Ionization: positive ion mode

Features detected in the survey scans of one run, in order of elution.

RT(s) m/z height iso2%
141 416.245 1.2e4 -
141 590.060 7.1e3 -
141 439.243 5.7e3 -
142 708.362 3.3e4 -
142 708.111 2.4e4 -
142 567.094 2.0e4 -
142 566.691 1.7e4 -
142 567.288 1.3e4 -
142 324.138 1.3e4 -
142 529.282 1.0e4 -
142 529.030 8.6e3 -
142 717.849 7.8e3 -
142 574.681 7.7e3 -
142 338.491 5.6e3 -
142 567.492 5.6e3 -
142 368.128 9.9e3 -
142 475.245 6.5e3 -
142 574.279 6.1e3 -
142 386.626 5.7e3 -
142 410.227 1.3e4 -
142 593.327 1.0e4 -
142 239.966 6.5e3 -
143 335.858 9.3e3 -
143 512.279 7.9e3 -
143 336.187 6.0e3 -
143 316.140 6.0e3 -
143 114.091 1.9e4 -
143 272.936 6.7e3 -
143 718.379 6.5e3 -
143 534.287 2.2e4 -
143 682.041 1.0e4 -
143 350.600 7.0e3 -
143 400.973 1.5e4 -
143 401.221 1.4e4 -
143 589.285 5.6e3 -
144 449.691 1.4e4 -
144 401.228 1.1e4 -
144 873.510 1.0e4 -
144 561.539 8.1e3 -
144 312.780 6.2e3 -
144 460.274 5.6e3 -
144 573.308 2.4e4 -
144 448.253 1.3e4 -
144 692.047 1.3e4 -
144 459.246 1.2e4 -
144 456.237 1.0e4 -
144 304.493 9.6e3 -
144 419.900 6.2e3 -
144 346.219 6.9e3 -
144 473.258 6.7e3 -
145 655.853 1.4e4 -
145 437.572 2.6e4 -
145 663.330 1.8e4 -
145 329.693 1.3e4 -
145 321.628 1.3e4 -
145 596.322 1.2e4 -
145 604.293 1.2e4 -
145 389.544 9.9e3 -
145 261.143 9.2e3 -
145 455.210 1.5e4 -
145 332.171 1.4e4 -
145 341.660 1.4e4 -
145 321.623 1.2e4 -
145 476.198 1.2e4 -
145 341.912 9.7e3 -
145 332.423 9.4e3 -
145 317.801 9.1e3 -
145 450.553 7.5e3 -
145 441.200 7.2e3 -
146 572.290 1.1e4 -
146 476.708 9.9e3 -
146 487.509 9.2e3 -
146 362.194 8.9e3 -
146 477.225 5.7e3 -
146 160.076 1.5e4 -
146 464.573 1.0e4 -
146 549.753 9.6e3 -
146 366.838 8.2e3 -
146 429.723 7.3e3 -
146 487.255 6.4e3 -
146 321.133 6.4e3 -
146 178.087 6.3e3 -
146 283.175 3.1e4 -
146 485.212 1.5e4 -
146 466.777 1.2e4 -
146 354.650 9.9e3 -
147 381.609 2.4e4 -
147 513.266 2.2e4 -
147 155.154 2.0e4 -
147 341.632 1.2e4 -
147 373.624 1.1e4 -
147 746.243 7.3e3 -
147 174.056 7.0e3 -
147 703.354 6.9e3 -
147 254.742 6.3e3 -
147 662.665 6.3e3 -
147 724.264 6.1e3 -
147 676.335 5.9e3 -
147 498.270 1.4e4 -
147 498.021 1.2e4 -
147 357.143 1.2e4 -
147 663.685 8.4e3 -
147 324.136 3.0e4 -
147 368.126 2.9e4 -
147 359.228 1.3e4 -
148 447.525 3.2e4 -
148 435.546 1.6e4 -
148 335.896 1.2e4 -
148 336.145 8.4e3 -
148 442.198 8.1e3 57
148 670.779 7.9e3 -
148 506.518 1.5e4 -
148 506.268 1.4e4 -
148 319.134 8.2e3 -
148 460.170 6.8e3 -
148 232.930 5.7e3 -
149 687.826 3.2e4 -
149 461.250 2.9e4 -
149 454.727 1.9e4 -
149 691.368 1.7e4 -
149 488.285 1.3e4 -
149 417.247 1.1e4 -
149 353.909 1.0e4 -
149 455.235 1.0e4 -
149 443.690 9.7e3 -
149 706.298 9.6e3 -
149 483.853 7.8e3 -
149 646.850 7.5e3 -
149 436.196 6.8e3 -
149 465.877 6.6e3 -
149 309.174 5.6e3 -
149 471.539 2.4e4 -
149 353.657 1.5e4 -
149 301.118 1.4e4 -
149 430.887 1.4e4 -
149 617.331 1.0e4 -
149 304.162 6.8e3 -
149 715.834 1.7e4 -
149 424.894 1.2e4 -
149 490.544 1.2e4 -
149 368.160 5.8e3 -
149 407.149 1.1e4 -
149 775.345 7.1e3 -
150 760.880 4.2e4 -
150 522.294 1.5e4 -
150 174.022 1.3e4 -
150 772.379 1.2e4 -
150 514.914 1.0e4 -
150 532.889 1.0e4 -
150 399.919 8.1e3 -
150 370.208 6.7e3 -
150 400.174 6.0e3 -
150 779.855 2.4e4 -
150 771.867 1.6e4 -
150 197.172 1.2e4 -
150 352.220 1.0e4 -
150 507.594 8.2e3 -
150 465.234 4.1e4 -
150 545.872 1.1e4 -
150 545.471 6.7e3 -
150 681.835 5.8e3 -
150 239.969 5.6e3 -
150 546.071 5.6e3 -
151 451.749 1.4e4 -
151 364.186 1.4e4 -
151 269.126 5.6e3 -
151 241.977 3.5e4 -
151 120.079 1.3e4 -
151 188.915 1.2e4 -
151 429.201 2.8e4 -
151 585.374 1.2e4 -
151 597.307 8.0e3 -
152 517.907 3.6e4 -
152 535.884 2.7e4 -
152 388.938 1.5e4 -
152 617.324 1.4e4 -
152 530.557 1.3e4 -
152 531.221 9.0e3 -
152 548.868 7.7e3 -
152 842.376 7.2e3 -
152 398.177 6.2e3 -
152 745.380 5.8e3 -
152 784.343 3.0e4 -
152 402.164 2.3e4 -
152 761.309 2.2e4 -
152 400.132 2.2e4 -
152 776.361 1.8e4 -
152 490.212 1.8e4 -
152 402.418 1.7e4 -
152 488.285 1.6e4 -
152 524.241 1.3e4 -
152 393.431 1.3e4 -
152 803.314 1.2e4 -
152 417.249 1.0e4 -
152 795.330 9.1e3 -
152 528.556 9.0e3 -
152 381.160 7.9e3 -
152 146.060 7.4e3 -
152 393.677 6.7e3 -
152 541.205 6.0e3 -
